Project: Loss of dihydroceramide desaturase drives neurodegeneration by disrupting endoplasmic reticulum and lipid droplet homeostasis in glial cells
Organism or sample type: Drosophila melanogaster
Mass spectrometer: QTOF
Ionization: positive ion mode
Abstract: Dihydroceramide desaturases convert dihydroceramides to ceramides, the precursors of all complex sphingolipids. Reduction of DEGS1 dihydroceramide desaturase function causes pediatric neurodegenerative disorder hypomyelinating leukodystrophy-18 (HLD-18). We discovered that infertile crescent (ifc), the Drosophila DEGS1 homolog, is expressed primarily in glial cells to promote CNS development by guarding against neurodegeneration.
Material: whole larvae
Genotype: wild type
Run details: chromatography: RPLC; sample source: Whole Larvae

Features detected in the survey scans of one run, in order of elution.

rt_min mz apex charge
24.91 74.096 1.4e3 -
24.94 502.411 1.8e3 -
24.94 992.957 1.5e3 -
24.94 344.231 1.5e3 -
24.97 395.257 1.6e3 -
24.97 628.551 1.4e3 -
25.00 290.269 1.7e3 -
25.02 305.304 1.3e3 -
25.06 432.286 1.5e3 -
25.13 93.037 1.4e3 -
25.15 1020.988 1.5e3 1
25.16 432.288 1.4e3 -
25.31 424.363 1.3e3 -
25.33 420.320 1.8e3 -
25.34 432.286 1.4e3 -
25.35 123.088 2.7e3 -
25.38 74.096 1.8e3 -
25.42 432.282 1.4e3 -
25.45 476.312 1.5e3 -
25.51 97.064 1.4e3 -
25.61 388.262 1.4e3 -
25.72 276.196 1.4e3 -
25.76 96.069 1.5e3 -
25.77 138.128 1.6e3 -
25.79 504.352 1.4e3 -
25.80 275.277 1.3e3 -
25.83 258.279 1.7e3 -
25.89 142.932 1.8e3 -
25.92 370.260 1.3e3 -
25.93 493.408 1.4e3 -
26.03 96.069 1.3e3 -
26.12 556.442 1.4e3 -
26.19 213.191 1.4e3 -
26.21 388.262 1.8e3 -
26.22 84.960 1.4e3 -
26.28 432.285 1.4e3 -
26.43 540.447 1.3e3 -
26.50 158.964 1.3e3 -
26.54 135.003 1.4e3 -
26.77 572.486 1.3e3 -
26.90 388.264 1.4e3 -
